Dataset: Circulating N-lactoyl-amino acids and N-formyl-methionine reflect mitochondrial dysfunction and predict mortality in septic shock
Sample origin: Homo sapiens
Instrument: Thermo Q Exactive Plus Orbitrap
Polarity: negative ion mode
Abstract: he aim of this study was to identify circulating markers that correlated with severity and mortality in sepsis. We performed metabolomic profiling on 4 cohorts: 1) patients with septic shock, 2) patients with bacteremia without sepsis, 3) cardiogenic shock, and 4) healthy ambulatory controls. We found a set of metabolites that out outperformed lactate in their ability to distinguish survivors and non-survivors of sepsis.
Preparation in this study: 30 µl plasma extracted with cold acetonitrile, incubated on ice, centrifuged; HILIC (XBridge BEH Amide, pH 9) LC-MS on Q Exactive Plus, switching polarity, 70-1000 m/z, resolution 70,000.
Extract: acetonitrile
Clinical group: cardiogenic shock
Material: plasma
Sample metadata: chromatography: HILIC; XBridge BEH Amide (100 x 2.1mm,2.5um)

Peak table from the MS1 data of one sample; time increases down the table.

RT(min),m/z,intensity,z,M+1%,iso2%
2.12,147.045,8.5e4,-,-,-
2.12,759.321,8.0e4,-,-,-
2.12,755.290,7.6e4,-,-,-
2.12,665.239,7.3e4,-,-,-
2.12,285.044,7.2e4,-,-,-
2.12,822.443,6.9e4,-,-,-
2.12,753.292,6.8e4,-,-,-
2.12,547.082,6.3e4,-,-,-
2.12,224.963,6.2e4,-,-,-
2.12,216.898,5.9e4,-,-,-
2.12,118.911,5.8e4,-,-,-
2.12,200.797,5.8e4,-,-,-
2.12,801.350,5.5e4,-,-,-
2.12,120.909,5.1e4,-,-,-
2.12,220.767,5.0e4,-,-,-
2.12,451.165,4.7e4,-,-,-
2.12,269.981,4.6e4,-,-,-
2.12,160.922,4.5e4,-,-,-
2.12,561.207,4.5e4,-,-,-
2.12,179.867,4.5e4,-,-,-
2.12,417.052,4.3e4,-,-,-
2.12,333.653,4.2e4,-,-,-
2.14,180.827,5.4e5,-,-,-
2.14,184.823,4.9e5,-,-,-
2.14,115.004,4.8e5,-,-,-
2.14,693.392,4.0e5,1,32,13
2.14,226.956,1.9e5,-,-,-
2.14,147.030,1.8e5,-,-,-
2.14,781.444,1.7e5,-,-,-
2.14,158.845,1.3e5,-,-,-
2.14,198.799,1.1e5,-,-,-
2.14,207.052,1.1e5,-,-,-
2.14,177.870,1.0e5,-,-,-
2.14,317.099,9.5e4,-,-,-
2.14,196.801,5.6e4,-,-,-
2.14,803.347,5.3e4,-,-,-
2.14,843.342,5.0e4,-,-,-
2.14,241.768,4.8e4,-,-,-
2.14,245.764,4.8e4,-,-,-
2.14,415.054,4.7e4,-,-,-
2.14,361.023,4.6e4,-,-,-
2.14,267.983,4.0e4,-,-,-
2.14,474.998,3.9e4,-,-,-
2.16,72.993,5.7e5,-,-,-
2.16,127.040,4.4e5,-,-,-
2.16,574.252,1.8e5,1,33,98
2.16,389.270,1.7e5,-,-,-
2.16,373.607,1.5e5,-,-,-
2.16,632.350,1.3e5,-,-,-
2.16,222.765,1.1e5,-,-,-
2.16,331.655,1.1e5,-,-,-
2.16,294.689,1.1e5,-,-,-
2.16,80.919,9.2e4,-,-,-
2.16,224.763,8.2e4,-,-,-
2.16,169.850,7.2e4,-,-,-
2.16,799.316,6.5e4,-,-,-
2.16,436.087,5.8e4,-,-,-
2.16,175.871,5.6e4,-,-,-
2.16,136.077,5.0e4,-,-,-
2.16,804.424,4.9e4,-,-,-
2.16,363.021,4.8e4,-,-,-
2.16,563.205,4.7e4,-,-,-
2.16,866.469,4.4e4,-,-,-
2.16,379.601,4.0e4,-,-,-
2.18,114.986,2.0e5,-,-,-
2.18,377.603,1.2e5,-,-,-
2.18,197.057,9.1e4,-,-,-
2.18,80.915,8.8e4,-,-,-
2.18,243.765,8.6e4,-,-,-
2.18,778.416,8.3e4,-,-,-
2.18,162.920,5.0e4,-,-,-
2.20,230.977,2.1e5,-,-,-
2.20,94.038,1.2e5,-,-,-
2.20,262.070,1.0e5,-,-,-
2.20,301.683,4.2e4,-,-,-
2.22,85.005,9.3e5,-,-,-
2.22,537.331,5.2e5,-,-,-
2.22,232.975,2.2e5,-,-,-
2.22,80.920,9.4e4,-,-,-
2.22,720.403,9.2e4,-,-,-
2.22,306.191,7.7e4,-,-,-
2.22,760.397,7.6e4,-,-,-
2.22,78.921,7.3e4,-,-,-
2.22,782.448,7.3e4,-,-,-
2.22,565.363,7.0e4,-,-,-
2.22,449.291,6.3e4,-,-,-
2.22,764.429,6.0e4,-,-,-
2.22,549.080,4.3e4,-,-,-
2.22,135.020,4.0e4,-,-,-
2.22,604.362,3.8e4,-,-,-
2.24,274.076,7.1e5,1,12,-
2.24,582.378,4.0e5,1,31,-
2.24,111.020,3.9e5,-,-,-
2.24,100.004,3.1e5,-,-,-
2.24,194.035,2.9e5,-,-,-
2.24,777.413,2.2e5,-,-,-
2.24,602.347,1.5e5,1,29,-
2.24,297.952,1.2e5,-,-,-
2.24,255.620,1.0e5,-,-,-
2.24,532.839,9.7e4,-,-,-
2.24,865.465,9.5e4,-,-,-
2.24,159.041,5.9e4,-,-,-
2.24,132.067,5.9e4,-,-,-
2.24,345.156,5.6e4,-,-,-
2.24,568.362,5.3e4,-,-,-
2.24,303.681,5.1e4,-,-,-
2.24,203.033,4.4e4,-,-,-
2.24,121.025,4.4e4,-,-,-
2.24,626.347,3.9e4,-,-,-
2.26,580.362,4.5e5,1,31,-
2.26,140.986,2.4e5,-,-,-
2.26,480.309,1.6e5,1,28,-
2.26,357.207,1.5e5,1,24,-
2.26,821.439,1.4e5,-,-,-
2.26,295.954,1.3e5,-,-,-
2.26,195.042,1.1e5,-,-,-
2.26,563.347,1.0e5,-,-,-
2.26,825.470,9.8e4,1,49,-
2.26,115.015,9.5e4,-,-,-
2.26,147.066,8.2e4,-,-,-
2.26,287.104,7.3e4,-,-,-
2.26,909.491,6.7e4,-,-,-
2.26,194.025,5.9e4,-,-,-
2.26,393.075,5.6e4,-,-,-
2.26,226.062,5.6e4,-,-,-
2.26,167.852,5.6e4,-,-,-
2.26,132.020,4.1e4,-,-,-
2.26,409.236,3.8e4,-,-,-
2.28,167.083,4.7e5,1,10,-
2.28,578.347,3.6e5,1,35,-
2.28,305.187,3.2e5,-,-,-
2.28,510.253,2.0e5,1,35,-
2.28,113.061,1.9e5,-,-,-
2.28,176.002,1.2e5,-,-,-
2.28,321.003,8.7e4,-,-,-
2.28,105.038,8.7e4,-,-,-
2.28,319.005,8.5e4,-,-,-
2.28,217.048,8.4e4,-,-,-
2.28,223.134,6.9e4,-,-,-
2.28,377.270,6.3e4,-,-,-
2.28,561.331,6.1e4,-,-,-
2.28,869.497,5.6e4,-,-,-
2.28,179.997,5.5e4,-,-,-
2.28,281.033,5.4e4,-,-,-
2.28,165.041,5.4e4,-,-,-
2.28,171.056,4.0e4,-,-,-
2.30,135.045,8.4e5,1,8,-
2.30,124.040,3.2e5,-,-,-
2.30,524.278,2.0e5,1,32,-
2.30,113.036,1.7e5,-,-,-
2.30,538.334,1.6e5,-,-,-
2.30,467.156,1.2e5,1,29,-
2.30,106.044,1.1e5,-,-,-
2.30,183.027,6.2e4,-,-,-
2.32,91.030,2.4e5,-,-,-
2.32,140.072,5.2e4,-,-,-
2.32,173.036,5.0e4,-,-,-
2.34,91.056,6.5e5,1,7,-
2.34,556.326,2.0e5,-,-,-
2.34,540.331,6.6e4,-,-,-
2.34,596.357,4.5e4,-,-,-
2.36,199.109,6.2e5,1,10,-
2.36,194.036,5.2e5,-,-,-
2.36,152.012,3.1e5,1,8,-
2.36,259.130,2.1e5,1,15,-
2.36,74.025,1.4e5,-,-,-
2.36,139.051,9.1e4,-,-,-
2.36,228.161,7.9e4,-,-,-
2.36,194.028,6.8e4,-,-,-
2.36,530.302,6.3e4,-,-,-
2.36,434.132,4.7e4,-,-,-
2.36,222.008,4.6e4,-,-,-
2.36,118.030,4.4e4,-,-,-
2.36,242.115,4.4e4,-,-,-
2.36,327.254,4.4e4,-,-,-
2.36,120.057,3.9e4,-,-,-
2.38,85.005,9.3e5,-,-,-
2.38,194.135,1.8e5,-,-,-
2.38,194.032,1.5e5,-,-,-
2.38,239.078,1.1e5,-,-,-
2.38,245.114,5.0e4,-,-,-
2.38,172.143,3.8e4,-,-,-
2.40,500.279,2.6e5,1,37,-
2.40,578.246,1.3e5,1,41,-
2.40,281.097,1.1e5,-,-,-
2.40,689.381,1.0e5,1,32,-
2.40,552.331,7.3e4,-,-,-
2.40,144.045,5.4e4,-,-,-
2.40,235.086,5.1e4,-,-,-
2.40,431.147,4.9e4,-,-,-
2.40,275.056,4.8e4,-,-,-
2.42,411.081,3.6e5,1,22,-
2.42,175.059,2.7e5,-,-,-
2.42,97.041,2.4e5,-,-,-
2.42,257.042,1.5e5,-,-,-
2.42,478.294,1.2e5,1,35,-
2.42,180.013,9.3e4,-,-,-
2.42,309.055,8.6e4,-,-,-
2.42,232.002,8.2e4,-,-,-
2.42,374.255,5.0e4,-,-,-
2.42,181.054,4.9e4,-,-,-
2.42,540.367,3.8e4,-,-,-
2.44,216.028,7.5e5,1,11,-
2.44,171.139,3.2e5,-,-,-
2.44,279.023,2.5e5,-,-,-
2.44,534.251,2.1e5,-,-,-
2.44,252.005,1.8e5,-,-,-
2.44,110.036,1.5e5,-,-,-
2.44,194.060,1.3e5,-,-,-
2.44,293.971,1.3e5,-,-,-
2.44,298.031,9.2e4,-,-,-
2.44,276.049,8.9e4,-,-,-
2.44,183.139,7.0e4,-,-,-
2.44,197.043,6.1e4,-,-,-
2.44,254.002,5.8e4,-,-,-
2.44,273.987,5.6e4,-,-,-
2.44,194.083,5.3e4,-,-,-
2.44,477.282,5.2e4,-,-,-
2.46,134.895,2.0e5,-,-,-
2.46,136.892,7.1e4,-,-,-
2.46,249.063,5.8e4,-,-,-
2.48,422.121,1.1e5,-,-,-
2.48,230.023,1.1e5,-,-,-
2.48,370.078,9.1e4,-,-,-
2.50,75.009,4.2e5,-,-,-
2.50,169.123,2.7e5,-,-,-
2.50,195.043,2.4e5,-,-,-
2.50,96.970,2.2e5,-,-,-
2.50,211.002,1.5e5,-,-,-
2.50,145.014,1.1e5,-,-,-
2.50,535.254,7.6e4,-,-,-
2.50,158.939,4.6e4,-,-,-
2.50,109.029,3.8e4,-,-,-
2.52,512.269,9.4e5,1,30,-
2.52,153.019,3.9e5,-,-,-
2.52,195.043,2.7e5,-,-,-
2.52,263.044,2.3e5,-,-,-
2.52,476.278,2.1e5,-,-,-
2.52,141.019,1.3e5,-,-,-
2.52,510.253,1.2e5,-,-,-
2.52,108.022,1.1e5,-,-,-
2.52,256.059,8.7e4,-,-,-
2.52,293.034,7.6e4,-,-,-
2.52,265.041,6.0e4,-,-,-
2.52,212.999,5.9e4,-,-,-
2.52,213.070,5.7e4,-,-,-
2.54,145.051,8.4e5,1,9,-
2.54,227.067,6.6e5,-,-,-
2.54,256.629,5.1e5,2,28,-
2.54,175.025,4.6e5,-,-,-
2.54,319.140,3.9e5,1,14,-
2.54,452.279,3.1e5,1,22,-
2.54,103.040,2.7e5,-,-,-
2.54,467.211,2.3e5,1,21,-
2.54,165.056,2.2e5,-,-,-
2.54,175.985,2.1e5,-,-,-
2.54,258.044,1.4e5,-,-,-
2.54,135.030,1.3e5,-,-,-
2.54,147.066,1.0e5,-,-,-
2.54,344.157,9.7e4,-,-,-
2.54,163.043,8.4e4,-,-,-
2.54,185.013,7.6e4,-,-,-
2.54,196.038,7.1e4,-,-,-
2.54,229.145,5.8e4,-,-,-
2.54,241.108,5.4e4,-,-,-
2.54,280.130,4.5e4,-,-,-
2.54,455.248,4.0e4,-,-,-
2.56,469.226,9.9e5,1,31,-
2.56,469.171,9.8e5,1,24,6
2.56,236.093,9.6e5,1,13,-
2.56,129.056,7.1e5,1,8,-
2.56,71.050,6.5e5,-,-,-
2.56,111.020,6.1e5,-,-,-
2.56,97.030,4.2e5,-,-,-
2.56,213.086,4.0e5,2,22,-
2.56,446.291,3.7e5,1,27,-
2.56,226.054,3.7e5,-,-,-
2.56,143.083,3.2e5,-,-,-
2.56,175.098,2.8e5,-,-,-
2.56,368.135,2.7e5,1,23,-
2.56,176.984,2.7e5,-,-,-
2.56,234.110,2.5e5,2,24,-
2.56,296.617,2.3e5,-,-,-
2.56,145.087,2.2e5,-,-,-
2.56,184.000,2.0e5,-,-,-
2.56,174.955,2.0e5,-,-,-
2.56,315.072,1.9e5,-,-,-
2.56,287.089,1.8e5,-,-,-
2.56,85.066,1.8e5,-,-,-
2.56,285.207,1.8e5,-,-,-
2.56,117.929,1.7e5,-,-,-
2.56,273.055,1.7e5,-,-,-
2.56,473.145,1.7e5,-,-,-
2.56,230.013,1.6e5,-,-,-
2.56,199.098,1.6e5,-,-,-
2.56,125.072,1.6e5,-,-,-
2.56,203.129,1.5e5,-,-,-
2.56,118.051,1.3e5,-,-,-
2.56,181.051,1.3e5,-,-,-
2.56,309.207,1.2e5,-,-,-
2.56,327.154,1.2e5,-,-,-
2.56,197.093,1.1e5,-,-,-
2.56,180.066,1.0e5,-,-,-
2.56,166.984,1.0e5,-,-,-
2.56,195.066,1.0e5,-,-,-
2.56,367.009,9.4e4,-,-,-
2.56,186.077,9.0e4,-,-,-
2.56,259.039,9.0e4,-,-,-
2.56,282.636,8.6e4,-,-,-
2.56,275.628,7.7e4,-,-,-
2.56,314.097,7.7e4,-,-,-
2.56,179.035,7.2e4,-,-,-
2.56,600.229,7.2e4,-,-,-
2.56,187.061,6.7e4,-,-,-
2.56,201.077,6.6e4,-,-,-
2.56,168.067,6.5e4,-,-,-
2.56,256.961,5.7e4,-,-,-
2.56,223.020,5.7e4,-,-,-
2.56,292.946,5.6e4,-,-,-
2.56,126.020,5.3e4,-,-,-
2.56,241.217,5.0e4,-,-,-
2.56,658.360,5.0e4,-,-,-
2.56,297.171,4.9e4,-,-,-
2.56,297.207,4.8e4,-,-,-
2.56,198.992,4.7e4,-,-,-
2.58,103.015,8.4e5,-,-,-
2.58,253.615,7.6e5,2,30,-
2.58,209.046,6.1e5,-,-,-
2.58,289.617,6.1e5,2,39,-
2.58,196.994,6.1e5,-,-,-
2.58,283.264,5.5e5,1,20,-
2.58,315.136,5.1e5,2,30,-
2.58,139.007,4.7e5,1,17,-
2.58,103.004,4.7e5,-,-,-
2.58,295.111,4.7e5,2,29,-
2.58,154.947,4.6e5,-,-,-
2.58,389.091,4.0e5,1,18,-
2.58,265.108,3.4e5,-,-,-
2.58,173.957,3.3e5,-,-,-
2.58,235.117,3.2e5,2,40,-
2.58,95.980,3.1e5,-,-,-
2.58,268.029,2.9e5,-,-,-
2.58,99.007,2.7e5,-,-,-
2.58,232.925,2.7e5,-,-,-
2.58,293.176,2.7e5,-,-,-
2.58,305.161,2.3e5,-,-,-
2.58,291.171,2.3e5,-,-,-
2.58,138.020,2.3e5,-,-,-
2.58,88.004,2.1e5,-,-,-
2.58,214.094,2.1e5,-,-,-
2.58,218.031,2.0e5,-,-,-
2.58,208.062,2.0e5,-,-,-
2.58,143.071,1.8e5,-,-,-
2.58,319.191,1.7e5,-,-,-
2.58,182.032,1.6e5,-,-,-
2.58,232.979,1.5e5,-,-,-
2.58,336.160,1.5e5,2,44,-
2.58,253.108,1.5e5,-,-,-
2.58,254.961,1.5e5,-,-,-
2.58,127.999,1.5e5,-,-,-
2.58,261.612,1.4e5,-,-,-
2.58,263.628,1.4e5,-,-,-
2.58,106.059,1.4e5,-,-,-
2.58,521.275,1.3e5,-,-,-
2.58,172.098,1.2e5,-,-,-
2.58,201.113,1.2e5,-,-,-
2.58,167.035,1.2e5,-,-,-
2.58,283.167,1.2e5,-,-,-
2.58,343.140,1.1e5,-,-,-
2.58,181.087,1.1e5,-,-,-
2.58,497.276,1.0e5,-,-,-
2.58,457.226,1.0e5,-,-,-
2.58,169.087,1.0e5,-,-,-
2.58,453.180,1.0e5,-,-,-
2.58,357.183,1.0e5,-,-,-
2.58,358.087,9.9e4,-,-,-
2.58,187.098,9.8e4,-,-,-
2.58,405.265,9.6e4,-,-,-
2.58,343.213,9.6e4,-,-,-
2.58,120.017,9.5e4,-,-,-
2.58,429.957,9.4e4,-,-,-
2.58,511.218,8.9e4,-,-,-
2.58,330.114,8.3e4,-,-,-
2.58,156.001,8.2e4,-,-,-
2.58,461.185,8.1e4,-,-,-
2.58,275.104,7.9e4,-,-,-
2.58,227.093,7.8e4,-,-,-
2.58,185.082,7.7e4,-,-,-
2.58,363.165,7.5e4,-,-,-
2.58,128.010,7.4e4,-,-,-
2.58,503.323,7.4e4,-,-,-
2.58,144.067,7.2e4,-,-,-
2.58,493.281,7.2e4,-,-,-
2.58,325.129,7.1e4,-,-,-
2.58,314.129,7.0e4,-,-,-
2.58,197.994,7.0e4,-,-,-
2.58,79.957,6.9e4,-,-,-
2.58,149.082,6.8e4,-,-,-
2.58,102.020,6.7e4,-,-,-
2.58,565.248,6.6e4,-,-,-
